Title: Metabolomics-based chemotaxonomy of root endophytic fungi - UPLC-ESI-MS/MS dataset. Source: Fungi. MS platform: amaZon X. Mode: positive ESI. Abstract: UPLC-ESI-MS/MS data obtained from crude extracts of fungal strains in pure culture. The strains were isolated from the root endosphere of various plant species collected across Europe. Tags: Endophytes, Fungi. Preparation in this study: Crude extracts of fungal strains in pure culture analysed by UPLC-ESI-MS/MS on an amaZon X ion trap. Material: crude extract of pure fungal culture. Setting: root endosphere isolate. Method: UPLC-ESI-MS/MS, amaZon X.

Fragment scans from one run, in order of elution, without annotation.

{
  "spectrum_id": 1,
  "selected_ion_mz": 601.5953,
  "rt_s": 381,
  "mz_array": [559.061, 560.026, 533.084, 531.040, 541.270, 532.084, 584.990, 569.226, 561.063, 441.202, 583.049, 584.023, 471.241, 542.210],
  "intensity_array": [999, 402, 337, 263, 194, 158, 122, 109, 97, 72, 62, 59, 54, 49]
}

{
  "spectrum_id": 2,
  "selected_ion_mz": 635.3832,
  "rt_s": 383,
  "mz_array": [519.045, 491.056, 549.052, 531.039, 301.063, 617.041, 575.056, 533.077, 602.041, 353.068, 592.982, 577.064, 534.057, 618.030],
  "intensity_array": [999, 440, 402, 349, 335, 271, 227, 225, 163, 139, 100, 95, 83, 82]
}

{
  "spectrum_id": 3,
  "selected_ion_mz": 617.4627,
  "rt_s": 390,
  "mz_array": [575.023, 547.055, 576.023, 548.065, 368.085, 549.016, 573.141, 600.102, 599.079, 601.076, 589.070, 577.027, 571.117, 541.181],
  "intensity_array": [999, 355, 302, 179, 78, 59, 40, 32, 32, 32, 31, 27, 25, 24]
}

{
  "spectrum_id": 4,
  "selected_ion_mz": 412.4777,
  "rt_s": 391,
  "mz_array": [393.166, 395.085, 396.135, 394.062, 368.101, 267.053, 348.012, 382.083, 352.934, 383.200, 223.197, 209.122, 385.952, 381.053],
  "intensity_array": [999, 605, 586, 562, 464, 461, 447, 429, 381, 338, 335, 334, 287, 284]
}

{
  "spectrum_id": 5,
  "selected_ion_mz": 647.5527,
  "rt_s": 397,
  "mz_array": [603.261, 629.275, 604.268, 630.306, 557.323, 619.328, 601.343, 585.268, 631.337, 605.270, 575.299, 500.294, 602.346, 558.280],
  "intensity_array": [999, 860, 377, 376, 282, 190, 176, 164, 105, 102, 102, 87, 85, 84]
}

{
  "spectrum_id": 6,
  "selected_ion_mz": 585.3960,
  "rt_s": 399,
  "mz_array": [525.256, 526.229, 353.167, 527.232, 354.223, 523.352, 524.353, 479.238, 405.016, 541.070, 568.930, 556.949, 526.982, 543.057],
  "intensity_array": [999, 353, 270, 42, 41, 23, 22, 18, 18, 14, 12, 11, 11, 10]
}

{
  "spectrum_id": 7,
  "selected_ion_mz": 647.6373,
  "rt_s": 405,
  "mz_array": [603.252, 629.284, 604.270, 630.293, 557.260, 601.331, 585.279, 619.348, 558.251, 575.330, 611.270, 500.273, 620.323, 631.276],
  "intensity_array": [999, 891, 393, 351, 285, 240, 177, 142, 123, 113, 108, 91, 86, 84]
}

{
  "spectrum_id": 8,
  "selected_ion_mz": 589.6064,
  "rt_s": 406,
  "mz_array": [322.162, 393.188, 209.079, 323.123, 381.185, 268.120, 321.732, 181.131, 394.209, 293.974, 476.203, 571.335, 382.207, 572.312],
  "intensity_array": [999, 623, 232, 175, 173, 146, 125, 117, 97, 61, 58, 56, 52, 39]
}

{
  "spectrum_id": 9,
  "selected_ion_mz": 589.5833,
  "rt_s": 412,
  "mz_array": [322.165, 393.172, 209.106, 323.157, 381.202, 394.228, 181.140, 268.109, 530.020, 546.034, 573.115, 294.002, 531.044, 295.185],
  "intensity_array": [999, 812, 267, 201, 153, 139, 129, 103, 95, 93, 82, 78, 73, 68]
}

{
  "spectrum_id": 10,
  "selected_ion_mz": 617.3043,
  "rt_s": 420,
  "mz_array": [575.059, 547.069, 575.982, 548.050, 549.057, 589.155, 577.055, 599.012, 557.023, 573.121, 558.000, 572.107],
  "intensity_array": [999, 440, 252, 166, 42, 34, 24, 21, 18, 16, 11, 11]
}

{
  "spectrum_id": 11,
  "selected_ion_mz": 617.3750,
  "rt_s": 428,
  "mz_array": [575.014, 547.041, 576.059, 548.042, 589.309, 559.065, 573.110, 557.023, 549.145, 599.043, 598.086, 573.982, 558.059, 600.116],
  "intensity_array": [999, 362, 338, 138, 67, 62, 61, 55, 55, 54, 53, 49, 47, 39]
}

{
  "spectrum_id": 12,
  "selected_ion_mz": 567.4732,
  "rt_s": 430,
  "mz_array": [507.217, 301.022, 549.142, 509.296, 508.264, 324.983, 536.112, 276.963, 507.347, 548.235, 538.040, 492.031, 531.022, 535.046],
  "intensity_array": [999, 999, 552, 517, 354, 274, 243, 225, 212, 201, 186, 171, 169, 152]
}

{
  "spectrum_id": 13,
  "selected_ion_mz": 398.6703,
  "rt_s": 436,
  "mz_array": [161.082, 253.094, 379.207, 126.070, 147.138, 271.128, 145.097, 133.071, 135.101, 255.084, 337.095, 197.066, 163.177, 381.211],
  "intensity_array": [999, 474, 351, 339, 198, 195, 180, 159, 156, 155, 150, 137, 125, 115]
}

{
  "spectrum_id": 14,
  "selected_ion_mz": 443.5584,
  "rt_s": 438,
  "mz_array": [261.144, 164.075, 262.186, 233.234, 305.168, 428.312, 426.138, 427.150, 165.121, 425.176, 259.177, 175.089, 429.249, 234.158],
  "intensity_array": [999, 437, 171, 112, 85, 82, 81, 75, 68, 58, 55, 48, 42, 30]
}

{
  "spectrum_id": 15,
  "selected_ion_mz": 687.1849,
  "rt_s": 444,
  "mz_array": [355.045, 356.033, 323.036, 354.050, 573.991, 409.892],
  "intensity_array": [999, 186, 126, 21, 16, 11]
}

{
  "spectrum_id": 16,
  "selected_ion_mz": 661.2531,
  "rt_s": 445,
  "mz_array": [355.054, 617.306, 629.337, 356.065, 358.062, 618.278, 585.269, 601.346, 643.310, 633.330, 327.008, 611.283, 630.273, 586.279],
  "intensity_array": [999, 979, 442, 372, 329, 315, 266, 180, 164, 157, 147, 132, 129, 87]
}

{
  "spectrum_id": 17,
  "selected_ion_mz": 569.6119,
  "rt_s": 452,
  "mz_array": [509.273, 510.251, 353.145, 511.182, 354.154, 384.147],
  "intensity_array": [999, 280, 143, 51, 40, 11]
}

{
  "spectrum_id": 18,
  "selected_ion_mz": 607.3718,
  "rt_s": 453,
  "mz_array": [589.056, 547.003, 519.104, 589.273, 589.993, 548.079, 590.221, 505.015, 561.118, 520.049, 506.054, 521.034, 322.068, 579.072],
  "intensity_array": [999, 568, 330, 315, 210, 182, 175, 148, 121, 112, 112, 100, 94, 89]
}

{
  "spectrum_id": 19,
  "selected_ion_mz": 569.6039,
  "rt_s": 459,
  "mz_array": [509.286, 510.287, 353.156, 511.302, 550.065, 439.209, 354.094, 551.115, 468.981, 554.180, 332.966, 553.099, 421.171],
  "intensity_array": [999, 298, 120, 64, 31, 21, 19, 14, 13, 13, 12, 12, 12]
}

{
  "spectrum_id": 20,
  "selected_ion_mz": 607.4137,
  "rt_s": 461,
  "mz_array": [589.044, 560.032, 589.298, 590.279, 547.049, 519.075, 561.072, 548.007, 529.092, 591.145, 537.073, 588.277, 323.013, 579.383],
  "intensity_array": [999, 761, 730, 506, 423, 413, 229, 142, 141, 138, 119, 114, 107, 106]
}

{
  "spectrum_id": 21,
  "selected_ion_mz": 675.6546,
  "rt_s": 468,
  "mz_array": [631.309, 657.343, 632.317, 658.313, 585.311, 629.336, 613.324, 647.324, 603.358, 630.286, 639.426, 640.322, 586.302, 534.266],
  "intensity_array": [999, 839, 434, 330, 256, 216, 163, 146, 123, 119, 97, 95, 94, 86]
}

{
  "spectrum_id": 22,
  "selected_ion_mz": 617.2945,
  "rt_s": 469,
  "mz_array": [575.036, 421.216, 322.119, 547.070, 393.189, 576.001, 597.993, 548.119, 574.063, 209.010, 394.035, 556.014, 181.061, 599.099],
  "intensity_array": [999, 555, 475, 331, 291, 237, 155, 149, 143, 103, 88, 87, 81, 77]
}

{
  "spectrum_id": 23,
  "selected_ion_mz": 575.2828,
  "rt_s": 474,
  "mz_array": [557.051, 547.047, 518.021, 529.022, 558.018, 559.990, 515.006, 517.047, 533.017, 504.038, 548.062, 545.019, 541.965, 531.966],
  "intensity_array": [999, 883, 527, 478, 420, 418, 396, 393, 369, 308, 302, 283, 260, 233]
}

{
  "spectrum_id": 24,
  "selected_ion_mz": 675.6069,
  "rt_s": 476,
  "mz_array": [631.274, 657.350, 632.323, 614.180, 585.364, 658.189, 629.385, 625.024, 647.343, 613.235, 603.351, 656.208, 659.312, 639.237],
  "intensity_array": [999, 662, 327, 248, 238, 184, 155, 138, 135, 135, 135, 133, 127, 90]
}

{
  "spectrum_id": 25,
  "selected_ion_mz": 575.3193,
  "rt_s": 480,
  "mz_array": [545.023, 557.010, 529.033, 533.034, 547.022, 558.117, 556.117, 532.099, 530.033, 515.006, 541.999, 559.968, 517.006, 499.108],
  "intensity_array": [999, 611, 490, 340, 331, 268, 251, 245, 223, 213, 186, 182, 177, 163]
}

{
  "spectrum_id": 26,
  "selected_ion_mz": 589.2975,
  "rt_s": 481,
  "mz_array": [519.004, 573.044, 530.959, 393.162, 503.053, 546.989, 570.992, 529.039, 530.060, 520.014, 322.178, 572.135, 531.134, 561.029],
  "intensity_array": [999, 944, 814, 797, 755, 744, 702, 644, 544, 499, 479, 384, 340, 328]
}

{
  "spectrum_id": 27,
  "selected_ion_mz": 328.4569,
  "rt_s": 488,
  "mz_array": [271.129, 253.114, 169.120, 199.108, 272.184, 310.124, 225.151, 241.298, 143.143, 250.876, 252.039, 201.125, 211.211, 227.111],
  "intensity_array": [999, 404, 308, 305, 188, 146, 137, 109, 81, 79, 74, 71, 70, 61]
}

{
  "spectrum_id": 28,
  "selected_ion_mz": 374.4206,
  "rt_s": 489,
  "mz_array": [356.135, 328.133, 338.137, 357.161, 327.093, 346.126, 329.132, 312.141, 313.084, 355.156, 269.049, 347.191, 253.066, 296.057],
  "intensity_array": [999, 847, 263, 253, 200, 145, 130, 127, 99, 75, 68, 65, 65, 62]
}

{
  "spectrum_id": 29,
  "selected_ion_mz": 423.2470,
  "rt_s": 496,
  "mz_array": [251.127, 257.038, 195.052, 379.022, 337.148, 295.141, 405.253, 351.110, 404.172, 361.190, 376.225, 303.147, 251.953, 293.097],
  "intensity_array": [999, 552, 451, 311, 282, 263, 257, 239, 232, 164, 160, 155, 151, 146]
}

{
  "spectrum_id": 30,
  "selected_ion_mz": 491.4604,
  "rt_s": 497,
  "mz_array": [473.048, 447.044, 476.016, 444.046, 462.053, 445.039, 448.063, 463.053, 474.070, 461.006, 432.073, 476.975, 429.034, 414.043],
  "intensity_array": [999, 731, 615, 413, 398, 345, 330, 318, 315, 208, 185, 163, 157, 134]
}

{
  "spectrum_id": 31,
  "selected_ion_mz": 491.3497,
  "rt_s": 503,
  "mz_array": [473.069, 476.005, 447.014, 444.060, 445.031, 462.016, 448.046, 429.004, 477.011, 463.098, 474.028, 449.057, 432.010, 461.002],
  "intensity_array": [999, 762, 729, 479, 415, 414, 360, 323, 310, 232, 201, 174, 171, 170]
}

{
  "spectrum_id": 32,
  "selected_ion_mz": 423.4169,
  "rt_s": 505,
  "mz_array": [251.045, 195.026, 405.154, 404.020, 257.033, 261.081, 324.359, 327.083, 407.229, 406.265, 369.082, 378.195, 348.990, 216.962],
  "intensity_array": [999, 672, 587, 512, 430, 402, 396, 353, 326, 308, 262, 231, 229, 226]
}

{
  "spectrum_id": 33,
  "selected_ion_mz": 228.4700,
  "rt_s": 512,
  "mz_array": [191.068, 199.209, 124.084, 153.022, 187.116, 157.116, 226.147, 184.178, 134.917],
  "intensity_array": [999, 717, 553, 337, 319, 198, 193, 179, 38]
}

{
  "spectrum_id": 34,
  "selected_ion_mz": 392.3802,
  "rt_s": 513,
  "mz_array": [374.177, 373.242, 268.117, 346.171, 328.168, 261.201, 251.104, 356.107, 375.085, 287.042, 340.241, 357.202, 376.182, 170.084],
  "intensity_array": [999, 738, 434, 433, 428, 399, 330, 323, 320, 288, 280, 267, 235, 232]
}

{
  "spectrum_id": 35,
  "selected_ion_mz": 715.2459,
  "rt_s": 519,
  "mz_array": [358.159, 340.135, 330.161, 359.128, 295.104, 225.142, 341.153, 251.170, 278.170, 261.153, 253.113, 331.117, 279.114, 296.163],
  "intensity_array": [999, 656, 364, 235, 94, 68, 67, 63, 59, 48, 46, 41, 39, 39]
}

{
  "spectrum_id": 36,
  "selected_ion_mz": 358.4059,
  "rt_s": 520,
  "mz_array": [340.128, 330.162, 341.135, 174.006, 203.144, 331.157, 253.159, 184.039, 316.153, 312.152, 295.135, 296.143, 322.156, 279.132],
  "intensity_array": [999, 615, 195, 161, 96, 96, 90, 57, 57, 57, 51, 47, 42, 40]
}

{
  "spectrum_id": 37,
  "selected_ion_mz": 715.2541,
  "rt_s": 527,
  "mz_array": [358.147, 437.191, 340.154, 387.190, 557.107, 330.161, 507.277, 558.196, 427.182, 697.050, 310.072, 684.184, 388.208, 677.185],
  "intensity_array": [999, 695, 631, 394, 346, 288, 229, 207, 206, 150, 145, 144, 140, 127]
}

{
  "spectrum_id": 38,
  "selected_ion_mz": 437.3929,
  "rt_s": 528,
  "mz_array": [271.067, 303.082, 272.057, 257.068, 419.264, 420.218, 161.053, 420.370, 393.272, 392.312, 377.177, 375.156, 304.062, 337.094],
  "intensity_array": [999, 298, 211, 173, 119, 113, 101, 93, 92, 87, 84, 83, 82, 80]
}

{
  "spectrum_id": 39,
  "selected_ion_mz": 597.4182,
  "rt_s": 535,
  "mz_array": [579.071, 579.995, 557.052, 551.060, 555.043, 580.964, 565.053, 554.120, 578.292, 566.205, 553.033, 272.000, 536.148, 511.328],
  "intensity_array": [999, 421, 280, 205, 196, 189, 164, 144, 132, 128, 127, 123, 120, 118]
}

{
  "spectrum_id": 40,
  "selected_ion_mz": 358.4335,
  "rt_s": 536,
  "mz_array": [330.190, 340.130, 331.165, 341.174, 295.132, 312.236, 296.220, 253.089, 277.207, 225.157, 173.981, 203.178, 315.111, 251.193],
  "intensity_array": [999, 747, 180, 167, 158, 91, 86, 79, 70, 65, 64, 57, 48, 46]
}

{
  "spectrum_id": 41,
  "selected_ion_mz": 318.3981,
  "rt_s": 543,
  "mz_array": [300.249, 282.275, 301.231, 283.215, 265.288, 270.260, 264.274, 275.078, 254.173, 252.219, 231.090, 266.086, 249.009, 271.180],
  "intensity_array": [999, 560, 262, 139, 85, 67, 48, 39, 27, 27, 20, 20, 18, 18]
}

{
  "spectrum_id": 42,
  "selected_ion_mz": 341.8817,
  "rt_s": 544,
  "mz_array": [186.193, 200.178, 201.176, 202.239, 184.220, 323.138, 340.322, 324.260, 187.093, 279.148, 322.140, 278.069, 137.866, 253.155],
  "intensity_array": [999, 954, 220, 84, 83, 83, 78, 53, 52, 50, 45, 44, 43, 42]
}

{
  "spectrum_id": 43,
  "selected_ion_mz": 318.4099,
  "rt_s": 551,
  "mz_array": [300.333, 301.147, 283.139, 282.167, 231.007, 257.089, 265.235, 267.023, 271.078, 214.926, 289.741, 255.056, 299.055, 298.299],
  "intensity_array": [999, 853, 773, 439, 197, 135, 121, 113, 109, 106, 100, 98, 95, 95]
}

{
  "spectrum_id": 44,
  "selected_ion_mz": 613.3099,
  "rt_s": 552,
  "mz_array": [571.036, 553.044, 572.074, 554.018, 595.036, 584.982, 573.113, 596.141, 525.039, 521.980, 543.075, 555.059, 567.046, 597.101],
  "intensity_array": [999, 575, 378, 152, 126, 85, 81, 78, 76, 61, 49, 48, 38, 36]
}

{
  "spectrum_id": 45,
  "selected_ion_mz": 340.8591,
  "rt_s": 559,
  "mz_array": [155.154, 186.181, 200.191, 321.137, 323.123, 145.072, 137.023, 213.053, 293.031, 297.034, 322.110, 187.179, 312.960, 201.178],
  "intensity_array": [999, 805, 298, 136, 104, 103, 102, 96, 94, 92, 87, 83, 81, 80]
}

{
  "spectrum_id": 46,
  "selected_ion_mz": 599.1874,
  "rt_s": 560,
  "mz_array": [557.035, 539.046, 558.045, 580.997, 556.081, 582.040, 540.071, 555.062, 529.053, 559.005, 541.033, 583.036, 571.041, 554.059],
  "intensity_array": [999, 371, 332, 320, 225, 192, 102, 84, 61, 57, 50, 46, 28, 24]
}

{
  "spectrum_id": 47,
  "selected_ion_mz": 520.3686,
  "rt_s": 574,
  "mz_array": [184.048, 502.296, 503.269, 185.030, 438.203, 504.303, 486.206],
  "intensity_array": [999, 789, 211, 50, 18, 13, 10]
}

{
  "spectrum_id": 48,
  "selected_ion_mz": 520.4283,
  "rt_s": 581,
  "mz_array": [184.055, 502.236, 503.319, 487.128, 185.103, 504.233, 439.157, 486.095, 501.240, 488.181, 459.109, 426.145, 487.404, 212.179],
  "intensity_array": [999, 871, 238, 146, 61, 45, 38, 34, 28, 25, 22, 20, 19, 17]
}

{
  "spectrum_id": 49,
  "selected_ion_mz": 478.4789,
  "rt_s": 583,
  "mz_array": [460.215, 337.276, 338.259, 461.264, 459.185, 263.257, 459.423, 461.986, 264.255, 417.146, 462.229, 395.203, 441.172, 400.892],
  "intensity_array": [999, 918, 302, 280, 40, 39, 37, 36, 29, 29, 23, 20, 18, 18]
}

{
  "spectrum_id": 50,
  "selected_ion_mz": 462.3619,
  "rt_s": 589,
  "mz_array": [444.195, 360.181, 342.186, 305.112, 414.209, 426.184, 445.172, 332.191, 361.168, 384.199, 255.159, 175.067, 402.194, 343.235],
  "intensity_array": [999, 687, 390, 268, 190, 175, 167, 152, 144, 117, 101, 100, 95, 93]
}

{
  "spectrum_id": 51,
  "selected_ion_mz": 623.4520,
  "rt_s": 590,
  "mz_array": [349.146, 419.162, 469.122, 621.372, 299.158, 263.002, 468.130, 192.968, 312.996, 392.136, 348.031, 213.090, 229.108, 605.119],
  "intensity_array": [999, 543, 463, 225, 175, 68, 66, 52, 32, 29, 26, 25, 22, 20]
}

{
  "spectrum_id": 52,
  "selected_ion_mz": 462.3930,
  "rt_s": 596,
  "mz_array": [444.197, 360.179, 342.184, 445.225, 332.189, 426.203, 402.180, 361.212, 175.113, 414.155, 384.177, 343.161, 305.101, 427.228],
  "intensity_array": [999, 808, 549, 289, 225, 213, 180, 163, 145, 142, 133, 132, 122, 98]
}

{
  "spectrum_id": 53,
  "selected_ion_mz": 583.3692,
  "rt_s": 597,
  "mz_array": [541.041, 565.029, 542.022, 565.998, 543.020, 523.025, 508.063, 553.017, 566.979, 524.012, 550.039, 533.093, 555.045, 503.956],
  "intensity_array": [999, 421, 211, 179, 95, 52, 49, 37, 34, 32, 27, 21, 19, 18]
}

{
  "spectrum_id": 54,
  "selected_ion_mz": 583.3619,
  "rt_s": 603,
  "mz_array": [541.063, 565.028, 542.050, 566.006, 523.078, 349.121, 375.161, 543.013, 524.067, 567.056, 376.151, 550.035, 551.019, 537.074],
  "intensity_array": [999, 593, 347, 152, 89, 84, 81, 47, 43, 42, 41, 40, 29, 29]
}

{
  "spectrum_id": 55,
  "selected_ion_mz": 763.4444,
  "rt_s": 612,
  "mz_array": [719.294, 691.219, 720.290, 441.191, 665.225, 519.166, 545.193, 721.321, 697.392, 743.388, 692.254, 563.200, 495.302, 465.121],
  "intensity_array": [999, 452, 387, 162, 154, 114, 113, 113, 102, 97, 94, 84, 81, 74]
}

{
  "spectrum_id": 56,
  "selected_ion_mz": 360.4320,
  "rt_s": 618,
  "mz_array": [342.174, 332.205, 343.157, 175.150, 333.194, 177.187, 186.107, 156.062, 170.113, 130.079, 176.154, 288.146, 163.139, 213.161],
  "intensity_array": [999, 368, 233, 167, 85, 67, 57, 42, 40, 31, 24, 23, 22, 22]
}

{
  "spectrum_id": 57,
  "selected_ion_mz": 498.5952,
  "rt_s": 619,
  "mz_array": [480.355, 481.317, 457.100, 236.142, 482.338, 458.155, 429.077, 465.342, 477.484, 459.122, 382.129, 468.199, 458.302, 457.673],
  "intensity_array": [999, 317, 131, 107, 59, 36, 28, 20, 19, 16, 11, 11, 11, 10]
}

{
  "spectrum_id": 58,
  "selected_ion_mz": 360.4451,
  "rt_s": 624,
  "mz_array": [342.147, 332.154, 343.172, 175.171, 333.198, 177.138, 205.208, 185.984, 170.099, 156.049, 203.136, 176.156, 248.069, 147.089],
  "intensity_array": [999, 294, 247, 158, 64, 60, 48, 47, 39, 32, 31, 28, 21, 21]
}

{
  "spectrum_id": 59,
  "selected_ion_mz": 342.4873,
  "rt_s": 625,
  "mz_array": [288.124, 300.095, 283.128, 213.107, 286.103, 324.178, 301.044, 187.153, 289.143, 170.025, 255.108, 129.998, 274.035, 248.152],
  "intensity_array": [999, 623, 313, 281, 254, 200, 195, 183, 178, 141, 125, 121, 104, 101]
}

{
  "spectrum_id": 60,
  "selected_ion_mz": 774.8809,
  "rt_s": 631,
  "mz_array": [743.257, 742.269, 416.118, 744.275, 745.235, 609.066, 713.230, 610.088, 414.128, 725.300, 755.287, 413.068, 757.229, 386.035],
  "intensity_array": [999, 966, 434, 353, 340, 272, 201, 193, 184, 157, 150, 149, 119, 117]
}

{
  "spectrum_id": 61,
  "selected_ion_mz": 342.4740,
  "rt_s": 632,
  "mz_array": [288.098, 300.114, 283.088, 286.083, 213.146, 289.113, 274.088, 301.129, 324.149, 173.134, 234.044, 170.106, 246.059, 237.094],
  "intensity_array": [999, 710, 327, 283, 240, 192, 153, 131, 113, 107, 105, 103, 94, 90]
}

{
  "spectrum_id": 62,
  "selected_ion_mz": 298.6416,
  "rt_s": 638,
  "mz_array": [268.201, 280.206, 279.177, 111.147, 187.053, 269.272, 282.148, 270.203, 282.991, 278.178, 191.084, 165.084, 126.074, 239.051],
  "intensity_array": [999, 723, 610, 477, 386, 333, 263, 210, 184, 112, 92, 70, 65, 64]
}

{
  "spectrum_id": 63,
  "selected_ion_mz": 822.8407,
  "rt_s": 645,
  "mz_array": [661.229, 384.140, 645.267, 400.167, 561.176, 662.229, 385.147, 266.085, 545.158, 646.310, 562.178, 401.166, 663.151, 402.141],
  "intensity_array": [999, 826, 561, 505, 434, 395, 227, 154, 153, 119, 107, 100, 84, 70]
}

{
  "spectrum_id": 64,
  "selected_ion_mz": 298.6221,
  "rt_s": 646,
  "mz_array": [183.083, 279.130, 279.334, 216.053, 149.173, 186.014, 184.147, 268.991, 109.113, 141.054, 269.310, 251.271, 282.241, 261.058],
  "intensity_array": [999, 774, 475, 279, 224, 153, 132, 129, 119, 91, 85, 71, 55, 37]
}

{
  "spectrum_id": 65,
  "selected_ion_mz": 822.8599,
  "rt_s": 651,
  "mz_array": [663.257, 661.266, 384.157, 764.320, 645.263, 400.182, 662.294, 561.197, 563.230, 765.266, 402.177, 385.198, 545.219, 803.178],
  "intensity_array": [999, 363, 244, 203, 150, 129, 112, 109, 96, 92, 82, 62, 49, 34]
}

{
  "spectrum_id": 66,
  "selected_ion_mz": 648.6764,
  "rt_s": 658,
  "mz_array": [535.265, 336.154, 549.246, 435.218, 463.228, 322.153, 536.264, 449.231, 218.118, 550.275, 337.145, 436.264, 464.271, 354.132],
  "intensity_array": [999, 734, 523, 466, 390, 358, 205, 180, 157, 133, 130, 111, 94, 93]
}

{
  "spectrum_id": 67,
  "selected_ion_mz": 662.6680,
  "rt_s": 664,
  "mz_array": [549.249, 336.185, 449.242, 550.260, 337.170, 218.071, 450.230, 354.205, 551.324, 236.106, 350.216, 338.102, 196.117, 563.200],
  "intensity_array": [999, 939, 339, 273, 211, 118, 110, 99, 63, 47, 39, 33, 29, 26]
}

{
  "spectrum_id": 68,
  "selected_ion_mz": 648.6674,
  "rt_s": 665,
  "mz_array": [640.307, 535.257, 641.335, 350.139, 563.260, 336.169, 435.225, 463.188, 536.265, 322.099, 436.286, 642.190, 308.098, 421.225],
  "intensity_array": [999, 372, 316, 185, 179, 168, 133, 120, 114, 97, 63, 57, 57, 48]
}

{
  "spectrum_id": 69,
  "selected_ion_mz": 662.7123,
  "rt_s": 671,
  "mz_array": [549.245, 336.162, 449.231, 550.255, 337.153, 218.109, 354.117, 450.155, 551.199, 467.215, 236.127, 355.165, 338.105, 563.281],
  "intensity_array": [999, 938, 298, 238, 162, 92, 58, 45, 43, 40, 37, 22, 18, 15]
}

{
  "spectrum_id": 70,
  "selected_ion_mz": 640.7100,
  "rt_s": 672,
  "mz_array": [196.102, 527.275, 214.063, 427.230, 528.245, 612.334, 197.066, 428.282, 314.142, 186.145, 445.033, 613.155, 526.947, 215.135],
  "intensity_array": [999, 556, 532, 442, 170, 147, 103, 91, 75, 66, 56, 48, 36, 34]
}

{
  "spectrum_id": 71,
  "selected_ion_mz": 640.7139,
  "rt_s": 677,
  "mz_array": [196.155, 214.103, 527.264, 427.259, 528.245, 612.253, 197.082, 186.108, 215.122, 428.238, 314.240, 445.162, 268.146, 529.293],
  "intensity_array": [999, 492, 372, 301, 143, 134, 77, 70, 60, 49, 49, 47, 37, 29]
}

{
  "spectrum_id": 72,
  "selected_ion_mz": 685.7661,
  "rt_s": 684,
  "mz_array": [640.332, 641.272, 196.116, 642.287, 214.117, 427.231, 527.235, 612.298, 197.161, 528.275, 326.986, 613.345, 663.424, 428.264],
  "intensity_array": [999, 247, 123, 47, 46, 35, 28, 23, 18, 16, 12, 11, 10, 10]
}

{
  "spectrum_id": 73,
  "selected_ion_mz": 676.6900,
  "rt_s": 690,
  "mz_array": [563.256, 350.169, 336.142, 564.246, 463.217, 351.169, 449.236, 218.115, 464.229, 368.171, 232.086, 576.366, 337.208, 565.283],
  "intensity_array": [999, 788, 311, 203, 161, 145, 120, 111, 65, 53, 50, 46, 43, 40]
}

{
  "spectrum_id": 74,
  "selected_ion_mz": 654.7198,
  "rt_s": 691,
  "mz_array": [196.115, 210.097, 541.277, 214.131, 626.331, 441.273, 228.122, 542.300, 427.239, 186.103, 197.120, 211.135, 328.188, 428.176],
  "intensity_array": [999, 723, 606, 489, 319, 308, 304, 205, 155, 118, 108, 104, 90, 76]
}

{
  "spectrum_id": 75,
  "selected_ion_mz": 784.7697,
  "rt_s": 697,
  "mz_array": [262.092, 244.135, 523.194, 541.157, 234.178, 362.132, 623.235, 263.106, 245.117, 756.297, 524.255, 494.740, 495.080, 755.989],
  "intensity_array": [999, 536, 306, 195, 123, 111, 106, 78, 76, 72, 70, 52, 51, 34]
}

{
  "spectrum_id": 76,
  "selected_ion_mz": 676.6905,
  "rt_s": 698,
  "mz_array": [563.276, 350.170, 336.135, 564.269, 463.260, 351.174, 449.259, 218.059, 477.245, 337.110, 232.118, 464.300, 565.291, 368.186],
  "intensity_array": [999, 683, 346, 310, 251, 144, 144, 90, 90, 75, 63, 57, 50, 44]
}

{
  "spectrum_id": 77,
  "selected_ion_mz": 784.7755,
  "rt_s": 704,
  "mz_array": [262.101, 244.123, 523.203, 541.192, 362.172, 263.126, 623.200, 234.138, 756.333, 245.131, 524.239, 540.809, 280.078, 757.333],
  "intensity_array": [999, 580, 314, 166, 155, 122, 114, 105, 100, 99, 77, 71, 52, 48]
}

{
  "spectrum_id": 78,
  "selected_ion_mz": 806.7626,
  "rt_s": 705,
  "mz_array": [645.234, 384.169, 545.220, 646.259, 385.141, 266.084, 546.257, 647.211, 402.200, 284.130, 403.113, 267.080, 386.130, 786.334],
  "intensity_array": [999, 790, 363, 297, 201, 119, 100, 46, 44, 43, 32, 31, 28, 18]
}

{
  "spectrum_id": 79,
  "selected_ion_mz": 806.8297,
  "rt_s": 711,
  "mz_array": [645.268, 384.154, 646.248, 545.226, 385.182, 266.093, 546.239, 647.318, 284.066, 402.194, 762.335, 386.152, 547.171, 563.276],
  "intensity_array": [999, 920, 341, 339, 178, 117, 107, 65, 57, 51, 28, 23, 21, 16]
}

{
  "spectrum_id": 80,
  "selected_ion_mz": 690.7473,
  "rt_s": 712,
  "mz_array": [577.290, 350.175, 364.190, 578.263, 463.240, 351.194, 477.268, 232.073, 365.177, 368.181, 464.261, 563.335, 250.102, 579.252],
  "intensity_array": [999, 612, 345, 227, 204, 137, 108, 82, 76, 52, 37, 36, 30, 28]
}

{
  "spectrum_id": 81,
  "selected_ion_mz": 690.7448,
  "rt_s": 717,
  "mz_array": [577.290, 350.137, 364.202, 463.252, 578.319, 351.163, 477.262, 232.115, 368.174, 365.182, 579.233, 464.248, 590.270, 352.116],
  "intensity_array": [999, 620, 356, 241, 202, 142, 134, 83, 74, 72, 45, 40, 27, 26]
}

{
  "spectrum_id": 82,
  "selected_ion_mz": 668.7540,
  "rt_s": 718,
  "mz_array": [210.124, 555.258, 228.131, 196.106, 441.273, 640.352, 556.304, 455.284, 211.153, 214.139, 200.066, 641.370, 442.222, 329.174],
  "intensity_array": [999, 610, 504, 348, 256, 199, 198, 165, 135, 126, 83, 57, 51, 45]
}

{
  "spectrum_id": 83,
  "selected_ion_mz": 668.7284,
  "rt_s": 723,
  "mz_array": [210.119, 228.122, 555.278, 196.114, 214.161, 441.184, 640.329, 556.324, 459.196, 200.115, 328.187, 211.023, 455.303, 641.402],
  "intensity_array": [999, 646, 640, 422, 255, 247, 214, 159, 81, 79, 77, 72, 67, 66]
}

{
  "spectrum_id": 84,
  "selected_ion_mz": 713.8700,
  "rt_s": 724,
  "mz_array": [668.369, 669.313, 210.154, 670.339, 228.082, 555.302, 441.240, 455.324, 214.119, 196.096, 459.105, 556.355, 211.129, 641.329],
  "intensity_array": [999, 352, 101, 50, 48, 26, 21, 19, 19, 17, 13, 13, 13, 11]
}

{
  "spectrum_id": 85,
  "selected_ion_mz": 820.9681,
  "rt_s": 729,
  "mz_array": [659.273, 398.158, 660.258, 384.162, 559.190, 399.160, 545.208, 661.258, 385.164, 560.179, 266.069, 280.076, 400.163, 284.089],
  "intensity_array": [999, 645, 319, 299, 233, 116, 110, 100, 79, 57, 46, 38, 32, 30]
}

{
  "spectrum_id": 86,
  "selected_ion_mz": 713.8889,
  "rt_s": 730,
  "mz_array": [668.375, 669.328, 210.174, 228.159, 670.376, 640.419, 555.288, 196.172, 214.095, 211.182, 455.295, 441.268],
  "intensity_array": [999, 329, 116, 57, 41, 40, 36, 25, 22, 21, 18, 16]
}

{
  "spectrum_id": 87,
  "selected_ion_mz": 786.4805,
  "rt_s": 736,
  "mz_array": [625.308, 384.154, 645.239, 525.241, 364.181, 626.269, 545.212, 385.119, 646.275, 365.195, 266.085, 283.971, 526.204, 262.113],
  "intensity_array": [999, 796, 356, 333, 306, 236, 177, 148, 109, 80, 76, 57, 55, 51]
}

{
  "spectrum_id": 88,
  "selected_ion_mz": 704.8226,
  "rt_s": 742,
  "mz_array": [364.166, 591.283, 477.240, 365.165, 592.242, 382.246, 232.139, 478.215, 250.096, 366.195, 350.187, 593.263, 577.271, 495.309],
  "intensity_array": [999, 900, 329, 208, 178, 96, 93, 75, 65, 39, 27, 27, 26, 26]
}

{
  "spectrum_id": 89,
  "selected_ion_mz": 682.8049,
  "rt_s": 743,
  "mz_array": [210.100, 228.119, 569.315, 455.249, 654.346, 211.138, 342.296, 200.125, 456.301, 655.324, 570.396, 229.045, 570.164, 224.198],
  "intensity_array": [999, 652, 264, 216, 192, 142, 76, 71, 50, 45, 43, 43, 41, 40]
}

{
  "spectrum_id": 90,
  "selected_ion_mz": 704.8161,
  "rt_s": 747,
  "mz_array": [364.198, 591.289, 477.232, 592.302, 365.203, 232.160, 366.219, 478.266, 382.165, 593.298, 250.108, 495.263, 350.194, 577.294],
  "intensity_array": [999, 877, 307, 235, 218, 130, 78, 58, 58, 34, 31, 18, 16, 13]
}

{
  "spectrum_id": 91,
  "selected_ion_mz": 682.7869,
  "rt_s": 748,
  "mz_array": [210.132, 228.103, 569.307, 455.239, 654.408, 570.247, 200.118, 211.076, 229.099, 342.212, 655.433, 456.180, 473.222, 571.355],
  "intensity_array": [999, 624, 279, 216, 186, 154, 85, 70, 61, 58, 53, 35, 32, 31]
}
